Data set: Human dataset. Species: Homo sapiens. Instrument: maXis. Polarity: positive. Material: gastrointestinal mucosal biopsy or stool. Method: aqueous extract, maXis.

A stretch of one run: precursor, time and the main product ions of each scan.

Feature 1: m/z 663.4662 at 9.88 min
mass/charge;RelativeIntensity
129.106;111
175.090;119
194.000;111
213.081;120
232.134;120
300.766;117
332.890;115
340.346;117
388.415;111
392.879;120
416.701;139
450.794;134
494.897;111
502.033;115
550.801;109
578.631;130
595.338;122
605.197;109
612.815;149
622.024;653
659.382;111
663.463;999

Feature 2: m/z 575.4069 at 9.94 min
mass/charge;RelativeIntensity
133.085;105
159.948;94
163.025;108
184.075;135
215.996;111
267.180;90
301.177;90
312.922;92
323.236;98
333.027;101
354.032;89
364.859;113
386.029;108
410.266;92
424.890;89
438.032;89
438.102;97
487.966;92
504.703;106
533.700;97
573.041;119
575.412;999

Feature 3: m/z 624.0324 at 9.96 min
mass/charge;RelativeIntensity
269.937;12
289.942;14
291.939;11
331.953;22
351.959;24
353.954;13
373.965;11
393.967;37
413.974;26
415.973;20
455.988;33
457.985;14
475.990;37
477.987;49
540.005;139
541.009;26
558.014;59
559.018;10
622.028;999
624.031;22

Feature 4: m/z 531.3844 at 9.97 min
mass/charge;RelativeIntensity
116.062;62
181.011;65
188.999;61
199.899;61
235.894;62
236.120;62
248.994;68
282.856;61
288.828;65
297.922;77
300.194;61
305.107;67
339.220;100
341.334;79
358.239;62
361.913;82
397.179;65
415.280;64
428.817;67
433.167;62
514.037;82
531.384;999

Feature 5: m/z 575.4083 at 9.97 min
mass/charge;RelativeIntensity
149.970;76
179.137;88
215.961;82
228.934;69
233.957;69
258.095;69
273.980;72
282.143;68
289.945;73
313.279;73
323.895;69
332.886;73
339.194;70
383.777;84
392.114;67
410.476;68
436.126;80
439.223;67
456.971;73
525.534;72
549.363;74
575.410;999

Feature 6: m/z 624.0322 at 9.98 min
mass/charge;RelativeIntensity
269.935;12
291.940;11
331.955;20
351.960;14
373.964;11
393.970;40
413.975;28
415.970;22
455.987;34
475.992;37
477.988;51
478.981;10
540.005;154
541.007;21
558.016;53
622.028;999
624.030;29

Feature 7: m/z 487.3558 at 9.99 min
mass/charge;RelativeIntensity
119.990;92
144.027;84
176.996;81
179.174;76
190.024;79
198.147;80
264.125;101
269.286;80
295.677;80
303.149;79
310.831;77
339.213;83
343.024;84
344.337;75
362.872;77
363.885;86
369.077;75
432.993;87
445.269;92
468.513;77
473.220;86
487.357;999

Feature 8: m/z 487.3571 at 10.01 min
mass/charge;RelativeIntensity
120.969;89
122.108;90
140.899;126
196.010;93
201.978;90
204.976;84
243.104;93
252.995;89
256.031;92
272.076;105
287.966;86
304.884;92
313.000;92
313.278;104
321.054;96
326.879;89
338.007;98
351.931;93
376.080;120
378.225;90
456.185;93
487.357;999

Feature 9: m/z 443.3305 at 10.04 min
mass/charge;RelativeIntensity
186.917;118
215.973;106
219.972;116
232.950;121
253.933;120
266.995;104
269.917;102
273.058;94
282.297;111
284.915;108
291.170;109
300.970;102
305.907;97
312.131;97
318.840;99
319.192;111
331.961;104
339.222;220
373.210;95
376.100;109
378.020;106
443.332;999

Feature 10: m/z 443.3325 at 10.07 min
mass/charge;RelativeIntensity
118.842;88
171.118;94
172.976;90
173.894;91
202.974;99
206.967;88
231.901;90
235.964;121
250.945;97
251.034;101
263.950;114
266.940;90
272.920;85
289.035;87
298.947;91
305.100;99
315.296;113
335.178;94
340.232;87
396.137;111
405.291;107
443.331;999

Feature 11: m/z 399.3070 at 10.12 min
mass/charge;RelativeIntensity
115.963;411
117.960;240
119.951;160
131.976;191
149.988;169
161.966;170
214.974;142
229.922;160
245.932;158
247.935;235
254.928;123
287.958;170
296.977;119
298.272;133
312.955;144
327.963;153
331.950;119
355.958;158
383.165;119
395.957;191
396.966;135
399.308;999

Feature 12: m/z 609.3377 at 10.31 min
mass/charge;RelativeIntensity
95.083;76
142.016;76
161.072;91
165.088;148
263.146;84
323.129;77
332.160;95
334.002;81
334.981;95
352.424;93
357.019;95
363.873;85
371.862;90
372.822;83
451.123;79
469.267;83
479.238;84
490.396;97
491.358;84
555.083;95
593.320;87
609.339;999

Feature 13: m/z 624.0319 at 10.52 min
mass/charge;RelativeIntensity
289.942;14
290.927;11
329.954;12
331.951;24
351.958;22
373.960;11
393.970;31
413.976;26
415.969;21
455.988;41
457.982;13
475.991;33
477.986;61
540.005;147
541.010;19
558.016;45
622.029;999
624.033;29

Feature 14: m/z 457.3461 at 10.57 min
mass/charge;RelativeIntensity
134.986;98
204.891;92
218.934;102
223.061;79
240.054;82
249.963;81
257.108;95
280.908;82
303.212;99
309.860;82
310.014;95
310.912;82
319.203;81
337.163;95
349.430;98
350.890;86
375.143;86
376.297;130
380.936;112
408.085;86
410.258;81
457.348;999

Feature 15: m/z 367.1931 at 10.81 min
mass/charge;RelativeIntensity
97.970;87
98.977;83
105.002;72
112.993;58
119.014;109
132.998;123
165.016;78
170.029;61
178.113;64
179.038;133
192.048;97
197.052;87
209.040;57
211.067;68
231.075;69
237.080;72
249.081;90
258.090;99
259.097;85
303.108;57
321.210;58
367.193;999

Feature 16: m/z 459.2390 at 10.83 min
mass/charge;RelativeIntensity
98.093;100
119.018;99
131.004;87
141.027;118
151.037;91
173.094;93
178.918;115
220.034;93
220.961;94
256.872;108
261.074;88
307.193;94
337.214;93
343.206;100
351.024;99
357.159;111
367.193;999
368.193;340
385.199;115
454.062;91
456.393;99
457.362;106

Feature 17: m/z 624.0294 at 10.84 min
mass/charge;RelativeIntensity
289.942;17
331.952;14
343.195;15
351.959;18
393.971;33
413.973;24
415.972;21
455.986;21
475.992;27
477.989;48
478.985;12
540.004;124
541.009;19
558.017;47
559.016;11
622.029;999
624.035;33

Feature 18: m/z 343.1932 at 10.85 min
mass/charge;RelativeIntensity
97.993;43
105.004;39
110.974;38
119.022;40
136.993;67
139.135;39
147.985;39
153.020;49
155.087;42
161.066;50
161.130;38
171.040;47
193.053;91
223.069;39
229.139;48
233.084;86
245.085;49
247.095;39
306.248;39
319.194;60
337.194;55
343.191;999

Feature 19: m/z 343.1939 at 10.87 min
mass/charge;RelativeIntensity
105.071;87
119.085;59
141.022;69
147.115;82
153.025;80
153.089;58
157.099;90
165.024;67
179.145;59
183.030;134
193.050;144
223.061;105
233.077;88
245.083;77
263.999;56
287.233;74
297.191;94
319.196;169
320.196;65
321.227;109
337.202;75
343.193;999

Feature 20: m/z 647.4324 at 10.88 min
mass/charge;RelativeIntensity
305.242;13
327.217;42
328.217;31
329.209;14
343.193;999
344.195;225
345.199;41
346.199;13
347.185;11
349.208;16
361.203;228
362.206;50
363.213;16
367.191;52
545.342;11
629.441;19

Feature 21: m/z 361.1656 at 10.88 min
mass/charge;RelativeIntensity
130.999;755
140.991;413
150.983;300
152.996;483
154.964;556
154.998;340
163.011;338
165.019;338
167.004;575
168.981;389
169.016;314
177.018;285
182.992;270
185.010;500
191.007;269
201.004;372
209.013;360
211.023;676
213.018;340
223.026;285
319.192;999
337.204;695

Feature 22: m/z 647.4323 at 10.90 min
mass/charge;RelativeIntensity
161.132;17
288.243;20
305.246;16
327.215;57
328.219;22
329.219;23
337.191;16
341.196;17
343.192;999
344.197;235
345.196;29
349.206;31
361.204;172
362.207;51
363.205;17
363.217;18
367.195;154
368.196;21
369.196;16
629.451;29
630.442;19
645.409;18

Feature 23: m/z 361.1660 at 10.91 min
mass/charge;RelativeIntensity
131.000;344
140.989;268
142.997;247
144.994;288
150.980;350
153.994;323
155.001;342
167.002;332
168.981;371
170.994;387
174.990;315
179.010;348
184.986;490
185.010;292
189.001;379
191.007;309
193.009;286
204.988;292
205.009;290
223.025;247
319.194;999
337.203;943

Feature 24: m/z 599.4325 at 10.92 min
mass/charge;RelativeIntensity
72.008;24
72.880;23
132.988;26
137.103;25
177.105;24
196.191;24
278.096;26
279.134;31
303.214;41
319.193;845
320.197;174
320.244;27
321.196;25
321.240;23
331.185;27
337.203;999
338.208;234
339.209;23
343.196;38
355.213;80
356.221;31
541.328;25

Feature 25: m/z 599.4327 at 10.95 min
mass/charge;RelativeIntensity
119.085;35
151.132;34
166.086;35
226.921;44
231.159;33
244.157;34
295.154;38
295.786;36
301.012;31
317.168;54
319.036;42
319.193;770
320.194;245
337.205;999
338.207;161
339.215;69
341.185;32
343.197;116
355.213;67
356.217;35
419.105;32
429.073;42

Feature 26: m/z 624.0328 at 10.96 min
mass/charge;RelativeIntensity
289.942;15
331.953;25
343.192;93
344.196;19
351.958;20
352.941;10
361.203;19
373.964;10
393.968;44
413.977;26
415.972;17
455.986;34
475.993;36
477.988;60
540.005;148
541.008;15
558.014;44
622.028;999
624.030;29

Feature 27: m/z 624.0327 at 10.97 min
mass/charge;RelativeIntensity
269.936;11
287.947;20
289.942;21
291.938;12
329.957;11
331.951;22
343.193;88
344.195;23
351.961;19
361.201;21
393.970;47
413.974;20
415.970;21
455.986;31
457.982;14
475.994;40
477.989;61
540.006;159
541.011;17
558.015;59
622.029;999
624.034;28

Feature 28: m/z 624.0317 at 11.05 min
mass/charge;RelativeIntensity
331.954;14
333.946;12
343.193;31
344.197;11
349.960;10
351.959;12
353.954;12
393.970;37
395.964;11
413.974;23
415.971;26
455.986;29
475.991;23
477.989;64
540.005;143
541.007;19
558.015;39
622.028;999
624.034;32

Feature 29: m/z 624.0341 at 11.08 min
mass/charge;RelativeIntensity
289.941;12
331.953;13
343.193;12
393.969;34
413.975;15
415.972;13
455.985;26
475.992;30
477.987;38
540.006;145
541.009;22
558.013;49
622.029;999
624.036;21

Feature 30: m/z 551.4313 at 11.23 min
mass/charge;RelativeIntensity
136.072;184
204.006;165
217.065;162
225.117;151
250.183;157
262.849;157
266.761;149
271.108;146
295.191;813
296.195;159
296.221;302
313.203;999
315.208;305
331.213;732
349.222;162
376.386;170
377.386;181
379.927;159
395.408;165
405.492;175
419.175;149
421.108;154

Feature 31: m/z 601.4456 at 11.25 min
mass/charge;RelativeIntensity
209.105;70
243.219;72
275.128;79
285.187;79
301.202;72
303.221;67
303.805;79
319.201;135
326.807;75
337.203;90
341.305;103
343.198;522
344.192;147
345.208;999
346.212;151
349.204;79
362.209;81
363.220;165
367.191;78
386.945;68
405.119;73
575.223;68

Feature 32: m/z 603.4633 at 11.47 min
mass/charge;RelativeIntensity
167.141;25
241.150;27
281.866;25
298.146;25
311.168;29
319.190;69
320.199;37
321.015;29
321.108;28
321.209;981
322.211;247
323.210;44
325.188;38
337.205;105
339.221;999
340.223;334
341.205;28
341.303;30
343.211;31
348.226;25
357.230;174
358.234;151

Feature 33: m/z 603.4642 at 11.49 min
mass/charge;RelativeIntensity
111.045;19
131.001;20
262.114;20
267.282;19
318.174;18
319.198;49
320.193;32
321.209;612
322.211;105
323.209;26
324.308;18
325.202;23
337.204;73
338.201;18
338.916;20
339.220;999
340.223;205
341.227;38
350.909;20
357.230;208
358.232;50
406.161;18

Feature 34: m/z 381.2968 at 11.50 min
mass/charge;RelativeIntensity
112.987;222
131.000;245
140.994;262
142.977;209
142.998;470
152.997;258
156.976;329
167.034;347
170.995;618
172.988;422
176.986;217
177.022;207
181.053;258
184.986;949
185.011;999
187.006;450
189.005;405
191.005;209
199.026;530
237.114;224
323.241;253
340.221;251

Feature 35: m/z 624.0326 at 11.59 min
mass/charge;RelativeIntensity
289.943;14
331.954;17
351.958;14
393.970;37
395.965;11
413.975;24
415.971;27
455.984;35
457.983;11
475.991;32
477.988;53
478.989;14
540.007;139
541.007;25
558.016;44
622.029;999
624.032;30

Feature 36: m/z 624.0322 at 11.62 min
mass/charge;RelativeIntensity
125.991;12
269.937;13
289.943;14
311.949;15
329.958;12
331.951;21
351.961;23
353.957;15
391.972;13
393.971;47
413.976;29
415.970;32
455.986;30
457.980;15
475.992;50
477.988;75
478.987;10
540.006;146
541.007;22
558.016;51
622.029;999
624.033;25

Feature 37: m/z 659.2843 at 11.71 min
mass/charge;RelativeIntensity
122.066;102
151.953;107
242.041;98
273.983;106
345.928;100
347.228;104
348.754;115
361.085;127
372.907;98
388.329;115
442.199;132
457.214;98
463.200;104
473.087;170
473.199;109
484.027;111
504.253;102
515.198;109
561.097;106
577.364;102
645.323;109
659.285;999

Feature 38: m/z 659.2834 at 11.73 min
mass/charge;RelativeIntensity
121.105;82
128.991;78
141.083;78
215.143;89
260.968;96
265.126;99
302.004;76
319.204;99
337.273;88
341.982;78
353.168;89
365.238;83
376.231;78
401.123;79
429.077;95
472.251;76
479.057;94
493.124;82
507.919;92
557.825;78
616.169;131
659.284;999

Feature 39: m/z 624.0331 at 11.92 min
mass/charge;RelativeIntensity
245.939;11
269.936;12
291.934;14
329.958;12
331.952;17
351.962;18
393.970;39
413.975;30
415.970;23
455.985;29
457.981;18
475.992;29
477.987;65
478.986;10
540.005;141
541.007;24
558.016;48
622.029;999
624.030;33

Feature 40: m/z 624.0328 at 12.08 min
mass/charge;RelativeIntensity
287.947;11
289.944;12
291.937;13
331.953;22
351.959;16
393.969;36
413.976;23
415.973;31
455.986;45
457.980;13
475.993;39
477.991;46
540.005;138
541.005;30
558.018;48
622.029;999
624.038;42

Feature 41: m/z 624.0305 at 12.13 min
mass/charge;RelativeIntensity
269.937;13
309.951;14
331.951;14
351.960;17
353.954;11
373.961;12
393.972;29
413.975;28
415.973;22
455.986;29
457.981;12
475.991;41
477.989;68
540.005;190
541.008;20
558.015;45
559.021;11
622.028;999
624.035;33

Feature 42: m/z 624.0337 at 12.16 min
mass/charge;RelativeIntensity
269.937;11
287.947;11
289.940;14
290.926;12
291.939;14
309.949;10
331.954;29
351.960;18
373.965;11
393.968;38
413.976;36
415.969;28
455.986;28
457.981;12
475.993;35
477.987;68
478.987;11
540.004;165
541.008;35
558.016;43
622.028;999
624.033;25

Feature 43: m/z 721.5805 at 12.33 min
mass/charge;RelativeIntensity
82.949;87
90.932;112
104.108;95
117.963;101
125.003;92
184.073;999
185.077;109
185.885;110
242.850;80
287.106;87
310.312;84
345.202;106
367.012;80
372.185;81
386.233;78
418.218;90
424.714;86
516.206;86
547.667;81
640.680;95
675.346;97
682.289;97

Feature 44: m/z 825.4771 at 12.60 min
mass/charge;RelativeIntensity
104.108;116
142.026;106
202.885;132
264.271;110
265.213;114
268.017;110
303.987;110
305.979;999
306.977;130
307.988;193
356.215;118
379.873;102
393.207;104
435.686;128
524.710;130
538.544;102
567.550;112
707.554;120
709.567;114
738.597;102
747.494;110
825.482;360

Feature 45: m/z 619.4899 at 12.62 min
mass/charge;RelativeIntensity
125.994;96
168.002;67
287.948;61
289.943;117
290.925;69
331.950;236
351.962;140
353.952;67
391.972;62
393.969;238
395.961;87
411.977;62
413.976;147
415.973;153
455.989;217
457.987;95
475.993;277
477.986;309
478.980;64
540.005;999
541.009;99
558.014;363

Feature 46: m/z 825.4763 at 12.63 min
mass/charge;RelativeIntensity
104.104;287
138.060;137
184.074;137
210.085;155
212.025;174
289.018;130
305.980;999
306.984;182
366.132;157
401.722;132
470.118;130
476.295;147
542.501;150
550.316;147
550.844;169
552.980;159
567.209;150
587.855;132
649.463;187
650.378;164
747.766;189
825.481;214

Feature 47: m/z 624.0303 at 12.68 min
mass/charge;RelativeIntensity
289.944;14
290.925;10
331.951;20
351.960;14
352.948;15
393.969;25
395.973;11
413.973;27
415.970;24
455.988;25
457.983;13
475.994;29
477.986;53
493.995;10
540.005;174
541.010;20
558.010;33
622.029;999
624.033;35

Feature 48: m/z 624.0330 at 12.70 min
mass/charge;RelativeIntensity
269.935;11
289.943;12
290.926;11
331.954;17
333.950;11
351.958;14
393.971;40
394.969;11
395.962;11
413.975;20
415.968;22
455.984;29
475.992;32
477.988;54
540.005;128
541.007;19
558.016;51
622.029;999
624.034;30

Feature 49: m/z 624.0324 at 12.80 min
mass/charge;RelativeIntensity
289.944;15
290.928;14
291.940;12
331.952;24
333.950;11
351.961;17
353.953;11
373.963;12
393.970;43
413.978;38
415.972;25
416.961;14
455.988;37
457.982;13
475.993;38
477.987;65
540.006;148
541.009;26
558.012;50
559.018;14
622.029;999
624.035;24

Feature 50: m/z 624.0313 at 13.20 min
mass/charge;RelativeIntensity
289.943;22
291.940;13
331.951;12
351.958;23
373.959;11
393.970;42
413.974;31
415.970;26
455.985;29
475.992;41
477.987;65
478.989;10
540.004;148
541.008;17
558.014;50
622.029;999
624.031;33

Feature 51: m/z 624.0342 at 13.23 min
mass/charge;RelativeIntensity
269.935;12
289.942;19
331.954;24
351.959;14
393.969;24
395.964;12
413.976;29
415.973;25
455.987;36
457.980;12
475.992;33
477.987;50
478.986;12
540.005;147
541.008;24
558.017;55
559.023;11
622.029;999
624.031;32

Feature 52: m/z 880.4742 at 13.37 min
mass/charge;RelativeIntensity
104.110;44
146.120;35
151.821;42
183.168;34
246.916;42
289.048;37
303.980;72
305.979;999
306.979;265
307.990;57
408.242;44
433.193;35
477.034;34
575.495;45
595.458;49
664.041;35
735.444;40
739.295;34
778.529;41
780.553;43
878.466;41
880.470;367

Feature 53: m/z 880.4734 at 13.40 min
mass/charge;RelativeIntensity
104.109;97
121.068;55
250.151;52
257.945;50
289.985;71
294.020;62
303.986;153
305.980;999
306.981;169
307.980;73
461.057;51
478.343;52
543.340;52
575.493;75
735.481;59
778.541;69
780.620;56
781.570;61
818.467;53
843.376;60
878.463;96
880.473;491

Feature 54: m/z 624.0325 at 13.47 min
mass/charge;RelativeIntensity
267.939;15
269.935;11
287.945;13
289.944;16
329.956;18
331.954;30
333.953;11
351.960;18
353.954;15
373.957;12
393.969;35
413.974;25
415.973;25
455.987;40
457.984;13
475.995;47
477.987;59
540.006;162
541.007;18
558.017;51
622.029;999
624.032;19

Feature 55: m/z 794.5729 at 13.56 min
mass/charge;RelativeIntensity
143.084;156
146.983;179
147.127;130
184.074;999
264.272;263
457.261;137
587.382;130
597.375;130
608.505;145
611.422;145
651.534;173
652.536;250
653.547;529
654.557;290
655.574;152
747.505;175
762.191;154
765.348;137
770.820;137
784.032;135
792.571;196
792.612;188

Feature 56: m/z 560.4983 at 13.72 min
mass/charge;RelativeIntensity
184.072;49
184.891;47
216.017;43
263.957;58
264.261;35
295.934;43
307.772;41
309.136;31
320.231;48
402.093;53
458.283;32
514.372;33
542.482;58
547.402;35
558.389;42
558.436;47
560.503;999

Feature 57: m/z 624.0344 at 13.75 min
mass/charge;RelativeIntensity
125.990;11
269.938;13
287.950;15
289.943;11
290.929;11
329.952;10
331.952;25
333.947;14
351.960;15
393.969;29
395.965;13
413.976;29
415.970;25
455.988;29
475.992;39
477.988;66
478.990;12
540.006;137
541.010;25
558.016;45
622.028;999
624.033;31

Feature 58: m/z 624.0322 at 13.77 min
mass/charge;RelativeIntensity
287.947;16
289.942;18
331.958;22
333.949;11
351.960;18
352.947;14
373.964;11
393.970;29
413.972;20
415.969;13
416.970;12
455.986;17
475.992;37
477.988;67
540.005;134
541.005;18
558.015;50
622.028;999
624.028;29

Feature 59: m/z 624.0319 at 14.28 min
mass/charge;RelativeIntensity
186.964;13
269.937;10
290.927;10
331.952;16
351.959;21
354.944;13
393.971;30
413.974;17
415.972;15
455.991;33
457.987;11
475.991;30
477.990;58
540.005;144
541.010;23
558.019;41
622.029;999
624.035;38

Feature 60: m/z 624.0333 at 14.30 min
mass/charge;RelativeIntensity
186.963;13
267.940;12
269.936;11
290.929;12
309.952;15
311.947;12
331.956;25
333.949;13
349.966;13
351.961;17
393.972;43
413.973;22
415.969;36
455.985;37
457.983;14
475.992;36
477.989;68
540.006;129
541.009;24
558.017;40
622.028;999
624.029;25

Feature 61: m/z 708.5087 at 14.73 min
mass/charge;RelativeIntensity
282.964;34
439.203;177
440.209;80
463.231;35
482.296;40
495.265;822
496.267;287
496.580;40
497.268;82
551.327;999
552.330;276
552.448;61
553.325;59
607.391;591
608.393;283
609.397;49
661.793;33
663.450;421
664.456;238
665.465;88
705.447;33
705.788;33

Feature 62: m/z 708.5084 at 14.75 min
mass/charge;RelativeIntensity
190.914;41
273.980;38
307.116;44
383.140;77
439.204;209
439.270;44
440.202;91
495.266;887
496.269;385
497.266;82
551.323;940
552.328;446
553.333;89
607.390;999
608.395;405
609.386;70
609.750;39
663.449;707
664.451;398
665.457;98
691.218;44
706.666;51

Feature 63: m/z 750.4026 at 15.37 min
mass/charge;RelativeIntensity
115.968;48
170.967;43
242.921;47
500.074;52
511.339;48
522.356;48
525.335;46
552.714;41
577.063;47
634.089;52
654.094;41
655.327;43
693.351;56
694.343;42
709.261;58
709.380;999
710.387;440
711.379;454
712.378;169
713.377;56
746.864;48
747.674;57
